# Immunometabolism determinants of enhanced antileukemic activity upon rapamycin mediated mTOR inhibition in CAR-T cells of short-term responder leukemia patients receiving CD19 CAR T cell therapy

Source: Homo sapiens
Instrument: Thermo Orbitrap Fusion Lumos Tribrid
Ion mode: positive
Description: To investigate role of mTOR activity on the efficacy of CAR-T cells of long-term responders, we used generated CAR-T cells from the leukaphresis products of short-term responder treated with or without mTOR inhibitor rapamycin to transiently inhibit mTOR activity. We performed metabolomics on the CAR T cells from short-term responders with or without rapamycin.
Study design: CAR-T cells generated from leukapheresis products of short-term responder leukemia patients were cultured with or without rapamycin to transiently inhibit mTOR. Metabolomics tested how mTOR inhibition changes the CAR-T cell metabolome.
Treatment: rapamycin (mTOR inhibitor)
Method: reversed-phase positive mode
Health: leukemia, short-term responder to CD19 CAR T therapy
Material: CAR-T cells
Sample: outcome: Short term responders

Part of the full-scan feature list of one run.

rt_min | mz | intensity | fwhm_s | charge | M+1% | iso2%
15.11 | 428.3373 | 8.2e5 | 18 | - | - | -
15.11 | 514.4101 | 7.2e5 | 18 | - | - | -
15.11 | 550.3227 | 5.6e5 | 9 | - | - | -
15.11 | 329.1956 | 5.5e5 | 19 | - | - | -
15.11 | 332.2433 | 5.5e5 | 16 | - | - | -
15.11 | 472.3633 | 5.1e5 | 13 | - | - | -
15.11 | 474.3066 | 5.0e5 | 7 | - | - | -
15.11 | 287.1489 | 4.6e5 | 6 | - | - | -
15.11 | 478.2648 | 4.3e5 | 8 | - | - | -
15.11 | 271.1905 | 4.0e5 | 7 | - | - | -
15.11 | 536.3430 | 3.9e5 | 5 | - | - | -
15.11 | 463.3782 | 3.8e5 | 4 | - | - | -
15.11 | 409.3314 | 7.9e5 | 10 | - | - | -
15.11 | 440.3737 | 7.3e5 | 14 | - | - | -
15.11 | 650.4058 | 6.1e5 | 13 | - | - | -
15.11 | 480.2803 | 5.6e5 | 27 | - | - | -
15.11 | 417.2100 | 4.9e5 | 10 | - | - | -
15.11 | 363.2895 | 4.7e5 | 5 | - | - | -
15.11 | 531.2781 | 3.9e5 | 4 | - | - | -
15.12 | 243.1229 | 5.3e5 | 11 | - | - | -
15.12 | 421.2613 | 4.9e5 | 12 | - | - | -
15.12 | 423.2753 | 4.7e5 | 5 | - | - | -
15.12 | 512.3066 | 3.9e5 | 3 | - | - | -
15.13 | 459.2575 | 3.5e5 | 5 | - | - | -
15.14 | 823.5670 | 9.5e5 | 62 | - | - | -
15.14 | 191.1067 | 4.8e5 | 101 | - | - | -
15.15 | 423.3472 | 8.9e5 | 10 | - | - | -
15.15 | 333.3154 | 7.8e5 | 5 | - | - | -
15.15 | 336.3265 | 7.4e5 | 6 | - | - | -
15.15 | 486.3791 | 6.9e5 | 46 | - | - | -
15.15 | 167.0703 | 4.9e5 | 102 | - | - | -
15.16 | 122.0995 | 1.2e6 | 9 | - | - | -
15.16 | 351.3259 | 1.2e6 | 6 | - | - | -
15.16 | 405.3362 | 7.0e5 | 10 | - | - | -
15.16 | 309.2791 | 6.8e5 | 24 | - | - | -
15.16 | 549.5240 | 5.9e5 | 6 | - | - | -
15.16 | 518.3326 | 4.8e5 | 17 | - | - | -
15.16 | 339.1416 | 4.7e5 | 6 | - | - | -
15.16 | 468.2801 | 4.2e5 | 4 | - | - | -
15.16 | 568.3328 | 4.0e5 | 6 | - | - | -
15.16 | 518.2964 | 4.0e5 | 4 | - | - | -
15.17 | 565.5667 | 1.1e6 | 24 | - | - | -
15.17 | 458.3841 | 9.7e5 | 24 | - | - | -
15.17 | 363.3106 | 7.1e5 | 12 | - | - | -
15.17 | 365.1945 | 6.4e5 | 19 | - | - | -
15.17 | 456.3686 | 6.2e5 | 12 | - | - | -
15.17 | 391.3201 | 6.1e5 | 10 | - | - | -
15.17 | 284.9109 | 5.9e5 | 13 | - | - | -
15.17 | 827.5996 | 5.4e5 | 8 | - | - | -
15.17 | 435.3469 | 4.9e5 | 4 | - | - | -
15.17 | 165.1274 | 4.6e5 | 6 | - | - | -
15.17 | 492.3171 | 4.5e5 | 16 | - | - | -
15.17 | 171.1492 | 4.4e5 | 7 | - | - | -
15.18 | 167.0554 | 1.7e6 | 4 | - | - | -
15.18 | 802.5946 | 1.5e6 | 56 | - | - | -
15.18 | 224.0634 | 1.4e6 | 3 | - | - | -
15.18 | 225.0607 | 1.2e6 | 3 | - | - | -
15.18 | 549.4154 | 7.1e5 | 12 | - | - | -
15.18 | 315.1803 | 6.4e5 | 41 | - | - | -
15.18 | 282.0510 | 5.9e5 | 3 | - | - | -
15.18 | 416.3375 | 4.9e5 | 7 | - | - | -
15.19 | 485.1126 | 1.1e6 | 4 | - | - | -
15.19 | 336.3109 | 1.0e6 | 5 | - | - | -
15.19 | 319.2845 | 1.0e6 | 4 | - | - | -
15.19 | 225.0433 | 6.9e5 | 4 | - | - | -
15.19 | 320.1704 | 6.3e5 | 12 | - | - | -
15.19 | 403.3587 | 5.2e5 | 5 | - | - | -
15.20 | 402.3580 | 9.1e5 | 10 | - | - | -
15.20 | 490.3012 | 7.3e5 | 19 | - | - | -
15.20 | 506.3322 | 5.1e5 | 4 | - | - | -
15.20 | 283.1904 | 5.1e5 | 4 | - | - | -
15.20 | 146.9770 | 4.9e5 | 4 | - | - | -
15.20 | 415.2325 | 4.5e5 | 4 | - | - | -
15.20 | 267.1953 | 4.0e5 | 10 | - | - | -
15.21 | 801.5829 | 1.1e6 | 43 | - | - | -
15.21 | 522.3273 | 6.6e5 | 16 | - | - | -
15.21 | 421.3677 | 6.0e5 | 10 | - | - | -
15.21 | 161.1325 | 5.8e5 | 67 | - | - | -
15.21 | 668.1767 | 5.8e5 | 6 | - | - | -
15.21 | 265.2162 | 5.6e5 | 9 | - | - | -
15.21 | 197.1536 | 4.8e5 | 4 | - | - | -
15.21 | 430.3888 | 4.1e5 | 2 | - | - | -
15.22 | 686.4393 | 7.9e5 | 24 | - | - | -
15.23 | 402.3215 | 7.0e5 | 7 | - | - | -
15.23 | 412.3788 | 6.7e5 | 7 | - | - | -
15.23 | 151.1481 | 6.6e5 | 39 | - | - | -
15.23 | 811.6029 | 6.0e5 | 7 | - | - | -
15.23 | 707.1699 | 5.4e5 | 6 | - | - | -
15.23 | 669.1748 | 5.4e5 | 6 | - | - | -
15.24 | 790.5888 | 9.0e5 | 4 | - | - | -
15.24 | 345.1900 | 7.5e5 | 56 | - | - | -
15.24 | 467.3011 | 4.6e5 | 12 | - | - | -
15.24 | 313.2372 | 4.4e5 | 3 | - | - | -
15.25 | 730.2448 | 2.0e6 | 6 | 1 | 74 | 55
15.25 | 746.5630 | 1.9e6 | 5 | 1 | 39 | -
15.25 | 352.3209 | 1.4e6 | 5 | - | - | -
15.25 | 784.5431 | 1.1e6 | 21 | - | - | -
15.25 | 682.4874 | 1.1e6 | 21 | - | - | -
15.25 | 367.3207 | 1.1e6 | 13 | - | - | -
15.25 | 349.3101 | 1.1e6 | 22 | - | - | -
15.25 | 667.1765 | 1.1e6 | 9 | - | - | -
15.25 | 651.1450 | 7.2e5 | 5 | 1 | 63 | -
15.25 | 137.1325 | 7.2e5 | 95 | - | - | -
15.25 | 431.0867 | 5.9e5 | 6 | - | - | -
15.25 | 531.2767 | 5.9e5 | 8 | - | - | -
15.25 | 301.1647 | 5.8e5 | 80 | - | - | -
15.25 | 405.2650 | 5.4e5 | 5 | - | - | -
15.25 | 335.2945 | 5.2e5 | 5 | - | - | -
15.25 | 343.2115 | 4.7e5 | 6 | - | - | -
15.25 | 484.3998 | 4.6e5 | 11 | - | - | -
15.25 | 773.5531 | 4.6e5 | 5 | - | - | -
15.25 | 177.0911 | 4.5e5 | 5 | - | - | -
15.25 | 467.3731 | 4.4e5 | 8 | - | - | -
15.25 | 477.3945 | 4.2e5 | 2 | - | - | -
15.26 | 384.3473 | 2.0e6 | 9 | - | - | -
15.26 | 309.1314 | 5.7e5 | 10 | - | - | -
15.26 | 339.2165 | 3.9e5 | 5 | - | - | -
15.27 | 551.3274 | 7.1e5 | 17 | - | - | -
15.27 | 409.3317 | 6.3e5 | 6 | - | - | -
15.27 | 383.1679 | 6.1e5 | 15 | - | - | -
15.27 | 382.3678 | 5.7e5 | 4 | - | - | -
15.28 | 307.1528 | 5.2e5 | 6 | - | - | -
15.28 | 107.0855 | 4.4e5 | 9 | - | - | -
15.29 | 181.0860 | 6.9e5 | 88 | - | - | -
15.30 | 399.2377 | 6.5e5 | 24 | - | - | -
15.30 | 512.4320 | 5.2e5 | 8 | - | - | -
15.30 | 474.2695 | 5.0e5 | 5 | - | - | -
15.31 | 456.4050 | 9.6e5 | 14 | - | - | -
15.31 | 151.0754 | 7.3e5 | 91 | - | - | -
15.31 | 395.3158 | 5.7e5 | 15 | - | - | -
15.31 | 530.4055 | 5.4e5 | 9 | - | - | -
15.31 | 339.1416 | 5.2e5 | 5 | - | - | -
15.32 | 659.2876 | 1.3e6 | 4 | - | - | -
15.32 | 581.2428 | 1.0e6 | 2 | - | - | -
15.32 | 411.3470 | 1.0e6 | 8 | - | - | -
15.32 | 393.3365 | 9.6e5 | 6 | - | - | -
15.32 | 736.5428 | 7.0e5 | 16 | - | - | -
15.32 | 552.3362 | 7.0e5 | 6 | - | - | -
15.32 | 153.1274 | 5.3e5 | 6 | - | - | -
15.33 | 419.3522 | 5.5e5 | 8 | - | - | -
15.33 | 430.3165 | 4.9e5 | 7 | - | - | -
15.33 | 478.2647 | 4.3e5 | 5 | - | - | -
15.33 | 291.1959 | 3.8e5 | 4 | - | - | -
15.34 | 283.1752 | 6.4e5 | 5 | - | - | -
15.34 | 327.2013 | 6.1e5 | 4 | - | - | -
15.34 | 522.2911 | 5.8e5 | 7 | - | - | -
15.34 | 459.2583 | 5.3e5 | 4 | - | - | -
15.34 | 277.1798 | 5.1e5 | 5 | - | - | -
15.34 | 197.1536 | 5.1e5 | 5 | - | - | -
15.34 | 359.2064 | 4.7e5 | 5 | - | - | -
15.34 | 455.2647 | 4.6e5 | 6 | - | - | -
15.34 | 154.0862 | 4.5e5 | 5 | - | - | -
15.35 | 666.4637 | 1.2e6 | 23 | - | - | -
15.35 | 510.4365 | 7.4e5 | 5 | - | - | -
15.35 | 225.1487 | 6.5e5 | 31 | - | - | -
15.35 | 780.5552 | 6.0e5 | 6 | - | - | -
15.35 | 532.3125 | 5.6e5 | 8 | - | - | -
15.35 | 337.2025 | 5.6e5 | 6 | - | - | -
15.35 | 179.1431 | 5.5e5 | 10 | - | - | -
15.35 | 267.1957 | 5.5e5 | 9 | - | - | -
15.36 | 443.3347 | 1.5e6 | 6 | - | - | -
15.36 | 685.4355 | 1.5e6 | 20 | - | - | -
15.36 | 135.1168 | 1.1e6 | 164 | - | - | -
15.36 | 785.5470 | 8.3e5 | 19 | - | - | -
15.36 | 803.5992 | 8.3e5 | 60 | - | - | -
15.36 | 407.3521 | 7.3e5 | 18 | - | - | -
15.36 | 409.3682 | 6.5e5 | 6 | - | - | -
15.36 | 513.2670 | 5.7e5 | 11 | - | - | -
15.36 | 407.2437 | 5.4e5 | 4 | - | - | -
15.36 | 151.1482 | 5.4e5 | 5 | - | - | -
15.36 | 171.1492 | 5.4e5 | 9 | - | - | -
15.36 | 488.2860 | 5.0e5 | 14 | - | - | -
15.36 | 393.2655 | 4.3e5 | 7 | - | - | -
15.36 | 276.1444 | 4.2e5 | 5 | - | - | -
15.37 | 239.1490 | 1.3e6 | 6 | - | - | -
15.37 | 159.1168 | 9.3e5 | 96 | - | - | -
15.37 | 327.1418 | 8.0e5 | 12 | - | - | -
15.37 | 487.3604 | 7.1e5 | 4 | - | - | -
15.37 | 464.2488 | 5.8e5 | 9 | - | - | -
15.37 | 155.0703 | 5.4e5 | 3 | - | - | -
15.37 | 287.1491 | 4.6e5 | 7 | - | - | -
15.38 | 377.3262 | 1.7e6 | 5 | - | - | -
15.38 | 110.0200 | 1.5e6 | 38 | - | - | -
15.38 | 466.4102 | 1.2e6 | 4 | - | - | -
15.38 | 422.3842 | 1.1e6 | 5 | - | - | -
15.38 | 355.2834 | 8.2e5 | 16 | - | - | -
15.38 | 435.3467 | 8.1e5 | 11 | - | - | -
15.38 | 378.3578 | 6.5e5 | 5 | - | - | -
15.38 | 377.2359 | 5.2e5 | 3 | - | - | -
15.38 | 207.0176 | 5.1e5 | 2 | - | - | -
15.38 | 399.3087 | 7.6e5 | 5 | - | - | -
15.38 | 297.1320 | 6.1e5 | 5 | - | - | -
15.38 | 217.1047 | 5.8e5 | 13 | - | - | -
15.38 | 180.1020 | 5.5e5 | 11 | - | - | -
15.38 | 450.3062 | 5.1e5 | 5 | - | - | -
15.39 | 397.3315 | 6.3e5 | 9 | - | - | -
15.39 | 827.5996 | 5.9e5 | 8 | - | - | -
15.39 | 123.1024 | 5.2e5 | 24 | - | - | -
15.39 | 468.2806 | 5.0e5 | 6 | - | - | -
15.40 | 450.2699 | 1.5e6 | 61 | - | - | -
